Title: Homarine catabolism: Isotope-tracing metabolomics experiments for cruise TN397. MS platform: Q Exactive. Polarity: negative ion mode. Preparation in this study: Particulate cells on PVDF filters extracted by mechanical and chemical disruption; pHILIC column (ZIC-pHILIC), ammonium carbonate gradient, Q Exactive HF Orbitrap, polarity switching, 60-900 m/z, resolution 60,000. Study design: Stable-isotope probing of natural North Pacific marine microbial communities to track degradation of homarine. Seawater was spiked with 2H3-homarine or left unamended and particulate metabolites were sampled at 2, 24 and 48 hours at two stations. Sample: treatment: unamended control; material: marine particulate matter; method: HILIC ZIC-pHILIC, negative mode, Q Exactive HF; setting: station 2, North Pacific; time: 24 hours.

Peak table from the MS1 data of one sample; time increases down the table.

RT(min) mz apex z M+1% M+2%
7.73 157.011 8.8e4 - - -
7.73 124.010 6.7e4 - - -
7.74 152.002 1.5e5 - - -
7.74 133.040 1.4e5 - - -
7.74 123.019 7.7e4 - - -
7.76 123.055 5.2e5 - - -
7.76 118.040 4.9e5 - - -
7.76 150.066 4.5e5 - - -
7.76 108.019 4.3e5 - - -
7.76 111.055 4.0e5 - - -
7.76 97.040 4.0e5 - - -
7.76 90.009 3.9e5 - - -
7.76 157.051 3.7e5 - - -
7.76 147.067 3.6e5 - - -
7.76 61.115 3.5e5 - - -
7.76 175.062 3.1e5 - - -
7.76 159.067 3.1e5 - - -
7.76 135.067 2.9e5 - - -
7.76 138.066 2.9e5 - - -
7.76 177.078 2.9e5 - - -
7.76 171.067 2.9e5 - - -
7.76 172.062 2.8e5 - - -
7.76 134.071 2.7e5 - - -
7.76 67.029 2.6e5 - - -
7.76 108.056 2.5e5 - - -
7.76 125.035 2.3e5 - - -
7.76 96.959 2.3e5 - - -
7.76 98.024 2.2e5 - - -
7.76 160.062 2.0e5 - - -
7.76 189.078 1.9e5 - - -
7.76 202.073 1.9e5 - - -
7.76 144.056 1.7e5 - - -
7.76 127.050 1.7e5 - - -
7.76 119.024 1.7e5 - - -
7.76 179.057 1.7e5 - - -
7.76 161.046 1.6e5 - - -
7.76 161.083 1.6e5 - - -
7.76 165.077 1.6e5 - - -
7.76 200.094 1.5e5 - - -
7.76 173.046 1.5e5 - - -
7.76 146.072 1.5e5 - - -
7.76 137.035 1.5e5 - - -
7.76 187.062 1.4e5 - - -
7.76 61.036 1.4e5 - - -
7.76 72.992 1.2e5 - - -
7.76 225.089 1.1e5 - - -
7.76 72.008 1.1e5 - - -
7.76 188.093 1.1e5 - - -
7.76 162.840 1.0e5 - - -
7.76 87.019 8.5e4 - - -
7.77 160.051 1.0e5 - - -
7.79 303.887 2.3e5 - - -
7.79 80.877 2.1e5 - - -
7.79 180.826 1.6e5 - - -
7.79 61.998 1.4e5 - - -
7.79 218.896 9.7e4 - - -
7.79 292.005 8.3e4 - - -
7.79 199.170 5.8e4 - - -
7.82 178.844 3.1e5 - - -
7.82 160.842 1.6e5 - - -
7.82 184.822 1.3e5 - - -
7.83 182.824 2.6e5 - - -
7.83 78.931 1.4e5 - - -
7.83 176.904 1.2e5 - - -
7.83 100.985 1.0e5 - - -
7.85 195.998 3.1e5 - - -
7.85 277.922 2.3e5 - - -
7.85 61.027 1.3e5 - - -
7.88 84.008 2.2e5 - - -
7.88 279.920 1.5e5 - - -
7.88 138.022 1.2e5 - - -
7.88 275.924 1.2e5 - - -
7.90 180.842 2.5e5 - - -
7.90 129.091 1.1e5 - - -
7.91 78.905 1.1e5 - - -
7.91 146.071 9.9e4 - - -
7.93 197.996 3.3e5 - - -
7.93 172.062 1.2e5 - - -
7.94 110.035 4.0e5 - - -
7.94 301.889 2.4e5 - - -
7.94 168.049 1.6e5 - - -
7.94 96.911 1.1e5 - - -
7.96 102.055 2.8e5 - - -
7.96 205.159 1.2e5 - - -
7.96 63.999 1.0e5 - - -
7.96 301.683 8.5e4 - - -
7.96 79.956 8.1e4 - - -
7.97 214.081 1.2e5 - - -
7.97 139.937 8.9e4 - - -
7.97 78.905 7.0e4 - - -
7.99 115.075 3.5e5 - - -
7.99 80.953 1.8e5 - - -
7.99 77.968 7.8e4 - - -
7.99 215.010 4.9e4 - - -
8.00 78.954 1.5e5 - - -
8.00 61.998 1.4e5 - - -
8.00 211.912 7.7e4 - - -
8.00 249.178 6.2e4 - - -
8.00 95.028 6.1e4 - - -
8.02 152.995 3.6e5 - - -
8.02 173.093 1.7e5 - - -
8.02 248.766 8.8e4 - - -
8.02 88.039 6.6e4 - - -
8.02 94.931 6.1e4 - - -
8.03 88.003 6.8e4 - - -
8.05 171.067 5.1e5 - - -
8.05 159.067 4.9e5 - - -
8.05 108.056 4.8e5 - - -
8.05 90.009 4.6e5 - - -
8.05 135.067 4.6e5 - - -
8.05 175.062 4.2e5 - - -
8.05 108.019 4.2e5 - - -
8.05 111.055 4.2e5 - - -
8.05 186.078 3.7e5 - - -
8.05 138.066 3.5e5 - - -
8.05 96.959 3.3e5 - - -
8.05 160.062 3.3e5 - - -
8.05 173.083 3.2e5 - - -
8.05 146.071 3.2e5 - - -
8.05 121.040 3.1e5 - - -
8.05 202.073 3.0e5 - - -
8.05 177.078 3.0e5 - - -
8.05 162.067 2.9e5 - - -
8.05 172.062 2.8e5 - - -
8.05 134.072 2.8e5 - - -
8.05 189.078 2.7e5 - - -
8.05 149.046 2.6e5 - - -
8.05 161.046 2.3e5 - - -
8.05 144.056 2.2e5 - - -
8.05 191.093 2.2e5 - - -
8.05 187.062 2.2e5 - - -
8.05 94.040 2.0e5 - - -
8.05 104.024 1.8e5 - - -
8.05 116.024 1.8e5 - - -
8.05 190.073 1.8e5 - - -
8.05 119.024 1.7e5 - - -
8.05 161.083 1.7e5 - - -
8.05 135.055 1.6e5 - - -
8.05 69.008 1.6e5 - - -
8.05 114.019 1.6e5 - - -
8.05 98.035 1.5e5 - - -
8.05 174.078 1.5e5 - - -
8.05 158.047 1.5e5 - - -
8.05 201.078 1.5e5 - - -
8.05 160.051 1.4e5 - - -
8.05 135.030 1.4e5 - - -
8.05 96.008 1.3e5 - - -
8.05 94.004 1.3e5 - - -
8.05 173.046 1.3e5 - - -
8.05 119.061 1.3e5 - - -
8.05 162.077 1.2e5 - - -
8.05 185.083 1.1e5 - - -
8.05 74.993 1.0e5 - - -
8.05 139.051 1.0e5 - - -
8.05 138.030 1.0e5 - - -
8.05 72.992 9.6e4 - - -
8.05 138.019 8.0e4 - - -
8.05 235.121 7.6e4 - - -
8.05 85.040 5.9e4 - - -
8.06 61.001 2.9e5 - - -
8.06 471.943 1.1e5 - - -
8.06 87.019 7.3e4 - - -
8.13 96.976 4.5e5 - - -
8.13 135.970 8.3e4 - - -
8.14 266.090 1.6e5 - - -
8.14 109.941 8.1e4 - - -
8.14 77.968 6.0e4 - - -
8.14 114.935 5.3e4 - - -
8.16 96.984 1.3e5 - - -
8.16 284.268 7.7e4 - - -
8.16 61.043 6.3e4 - - -
8.19 254.882 5.1e5 - - -
8.19 252.884 4.7e5 - - -
8.19 253.884 5.3e4 - - -
8.19 255.882 4.4e4 - - -
8.20 182.824 6.4e4 - - -
8.20 290.007 4.7e4 - - -
8.22 332.860 5.4e4 - - -
8.23 159.067 3.1e5 - - -
8.23 138.066 2.4e5 - - -
8.23 84.019 1.9e5 - - -
8.23 146.072 1.7e5 - - -
8.23 225.089 1.5e5 - - -
8.23 158.047 1.1e5 - - -
8.23 191.093 9.3e4 - - -
8.23 127.050 9.1e4 - - -
8.23 109.051 8.7e4 - - -
8.23 201.078 8.7e4 - - -
8.23 122.071 6.2e4 - - -
8.23 146.046 6.2e4 - - -
8.23 150.030 6.1e4 - - -
8.23 112.051 5.9e4 - - -
8.23 239.106 5.5e4 - - -
8.23 80.024 4.6e4 - - -
8.25 131.035 5.3e5 - - -
8.25 137.940 5.3e5 - - -
8.25 134.035 5.1e5 - - -
8.25 148.051 4.9e5 - - -
8.25 118.040 4.8e5 - - -
8.25 122.035 4.8e5 - - -
8.25 66.009 3.8e5 - - -
8.25 171.067 3.7e5 - - -
8.25 157.051 3.7e5 - - -
8.25 90.009 3.1e5 - - -
8.25 150.067 3.1e5 - - -
8.25 135.067 3.1e5 - - -
8.25 147.067 3.0e5 - - -
8.25 175.062 2.8e5 - - -
8.25 96.959 2.5e5 - - -
8.25 108.019 2.4e5 - - -
8.25 179.057 2.3e5 - - -
8.25 149.046 2.2e5 - - -
8.25 160.062 1.9e5 - - -
8.25 173.083 1.9e5 - - -
8.25 119.024 1.8e5 - - -
8.25 162.067 1.7e5 - - -
8.25 161.046 1.5e5 - - -
8.25 121.040 1.5e5 - - -
8.25 200.094 1.4e5 - - -
8.25 161.083 1.2e5 - - -
8.25 137.035 1.2e5 - - -
8.25 160.051 1.1e5 - - -
8.25 94.040 1.1e5 - - -
8.25 146.035 1.0e5 - - -
8.25 152.046 8.9e4 - - -
8.25 204.089 8.6e4 - - -
8.25 185.083 7.5e4 - - -
8.25 154.061 7.3e4 - - -
8.25 126.030 7.0e4 - - -
8.25 123.019 5.7e4 - - -
8.25 129.055 5.3e4 - - -
8.25 139.062 4.7e4 - - -
8.26 136.051 5.0e5 - - -
8.26 163.062 4.4e5 - - -
8.26 108.056 3.0e5 - - -
8.26 177.078 2.3e5 - - -
8.26 134.072 1.9e5 - - -
8.26 172.062 1.5e5 - - -
8.26 137.046 1.1e5 - - -
8.26 90.970 1.0e5 - - -
8.26 184.062 1.0e5 - - -
8.26 148.062 9.1e4 - - -
8.26 151.051 7.9e4 - - -
8.26 84.027 7.7e4 - - -
8.26 140.046 7.7e4 - - -
8.26 98.035 7.4e4 - - -
8.26 115.050 7.4e4 - - -
8.26 188.093 7.3e4 - - -
8.26 193.073 7.2e4 - - -
8.26 174.067 7.1e4 - - -
8.26 110.024 6.8e4 - - -
8.26 228.089 4.7e4 - - -
8.28 110.035 2.8e5 - - -
8.29 100.039 9.5e4 - - -
8.29 138.030 8.0e4 - - -
8.29 157.011 5.3e4 - - -
8.29 61.970 4.9e4 - - -
8.31 172.957 2.1e5 - - -
8.31 105.018 5.3e4 - - -
8.32 76.987 2.6e5 - - -
8.32 82.960 7.1e4 - - -
8.32 73.016 5.4e4 - - -
8.34 93.020 6.7e4 - - -
8.34 154.947 6.1e4 - - -
8.34 68.024 5.4e4 - - -
8.36 330.862 5.8e4 - - -
8.37 96.976 4.5e5 - - -
8.37 61.017 4.4e5 - - -
8.37 61.009 6.4e4 - - -
8.39 78.966 7.1e4 - - -
8.39 154.087 6.6e4 - - -
8.42 77.968 6.1e4 - - -
8.45 253.884 5.0e4 - - -
8.48 137.940 4.2e5 - - -
8.50 96.976 4.1e5 - - -
8.50 61.002 2.1e5 - - -
8.53 76.003 7.5e4 - - -
8.53 167.836 6.2e4 - - -
8.53 112.014 5.1e4 - - -
8.54 174.906 8.8e4 - - -
8.54 293.176 4.7e4 - - -
8.54 68.024 4.5e4 - - -
8.56 61.115 1.9e5 - - -
8.56 259.131 4.6e4 - - -
8.57 109.051 5.6e4 - - -
8.57 133.059 5.0e4 - - -
8.57 228.070 4.8e4 - - -
8.59 136.040 1.1e5 - - -
8.60 61.998 9.3e4 - - -
8.60 214.081 8.7e4 - - -
8.60 138.874 6.3e4 - - -
8.62 176.904 9.0e4 - - -
8.62 132.867 6.5e4 - - -
8.65 101.060 1.6e5 - - -
8.65 169.833 6.4e4 - - -
8.68 134.894 3.7e5 - - -
8.68 118.040 3.7e5 - - -
8.68 66.009 3.3e5 - - -
8.68 110.035 2.4e5 - - -
8.68 90.009 2.3e5 - - -
8.68 175.062 2.0e5 - - -
8.68 84.019 1.9e5 - - -
8.68 135.067 1.6e5 - - -
8.68 173.083 1.5e5 - - -
8.68 172.062 1.4e5 - - -
8.68 146.071 1.4e5 - - -
8.68 162.067 1.3e5 - - -
8.68 179.057 1.1e5 - - -
8.68 137.046 8.7e4 - - -
8.68 225.089 8.5e4 - - -
8.68 216.089 8.1e4 - - -
8.68 160.051 7.7e4 - - -
8.68 133.059 6.5e4 - - -
8.68 117.019 6.1e4 - - -
8.68 73.016 5.5e4 - - -
8.68 84.027 5.5e4 - - -
8.68 186.044 5.4e4 - - -
8.68 183.067 5.1e4 - - -
8.68 204.089 5.1e4 - - -
8.68 94.931 4.9e4 - - -
8.70 108.019 2.3e5 - - -
8.70 104.024 6.5e4 - - -
8.70 184.062 5.8e4 - - -
8.70 74.961 5.2e4 - - -
8.70 178.062 5.1e4 - - -
8.71 136.891 1.4e5 - - -
8.71 84.008 1.3e5 - - -
8.71 101.035 4.4e4 - - -
8.71 76.003 4.4e4 - - -
8.73 258.057 5.2e4 - - -
8.74 180.052 4.4e5 - - -
8.74 242.078 5.9e4 - - -
8.74 96.921 5.9e4 - - -
8.76 256.060 1.6e5 - - -
8.76 149.045 1.3e5 - - -
8.76 216.029 5.8e4 - - -
8.77 178.036 1.6e5 - - -
8.77 136.877 6.2e4 - - -
8.77 107.037 4.7e4 - - -
8.79 170.996 8.3e4 - - -
8.79 61.998 7.9e4 - - -
8.79 61.036 7.5e4 - - -
8.79 312.909 5.9e4 - - -
8.80 167.013 2.5e5 - - -
8.80 278.055 6.9e4 - - -
8.80 135.894 5.4e4 - - -
8.80 61.005 5.2e4 - - -
8.82 92.927 4.0e5 - - -
8.82 132.953 1.5e5 - - -
8.82 330.919 9.8e4 - - -
8.82 407.156 9.0e4 - - -
8.85 157.908 7.1e4 - - -
8.87 209.934 1.1e5 - - -
8.87 155.910 1.0e5 - - -
8.87 160.097 8.9e4 - - -
8.88 173.046 6.3e4 - - -
8.88 242.104 5.4e4 - - -
8.88 61.004 5.2e4 - - -
8.88 135.030 5.0e4 - - -
8.91 196.074 1.0e5 - - -
8.94 210.931 3.9e5 - - -
8.94 94.924 3.2e5 - - -
8.94 332.916 4.7e4 - - -
8.96 286.912 1.3e5 - - -
8.97 270.112 1.7e5 - - -
8.97 186.018 1.5e5 - - -
8.97 101.023 1.1e5 - - -
8.99 211.038 6.4e4 - - -
8.99 133.015 5.4e4 - - -
9.02 61.017 5.1e5 - - -
9.03 154.017 3.3e5 - - -
9.03 155.011 1.2e5 - - -
9.03 188.015 5.7e4 - - -
9.05 92.927 5.1e5 - - -
9.05 134.035 4.9e5 - - -
9.05 66.009 4.8e5 - - -
9.05 122.035 4.8e5 - - -
9.05 148.051 4.8e5 - - -
9.05 163.062 4.2e5 - - -
9.05 171.067 4.0e5 - - -
9.05 118.040 3.7e5 - - -
9.05 157.051 3.6e5 - - -
9.05 90.009 3.6e5 - - -
9.05 130.040 3.3e5 - - -
9.05 147.067 3.1e5 - - -
9.05 175.061 3.1e5 - - -
9.05 159.067 3.0e5 - - -
9.05 108.019 2.9e5 - - -
9.05 95.024 2.6e5 - - -
9.05 135.067 2.4e5 - - -
9.05 124.990 2.2e5 - - -
9.05 84.019 2.1e5 - - -
9.05 150.066 2.1e5 - - -
9.05 186.078 1.7e5 - - -
9.05 172.028 1.7e5 - - -
9.05 189.078 1.7e5 - - -
9.05 162.067 1.6e5 - - -
9.05 172.062 1.6e5 - - -
9.05 146.072 1.6e5 - - -
9.05 177.078 1.6e5 - - -
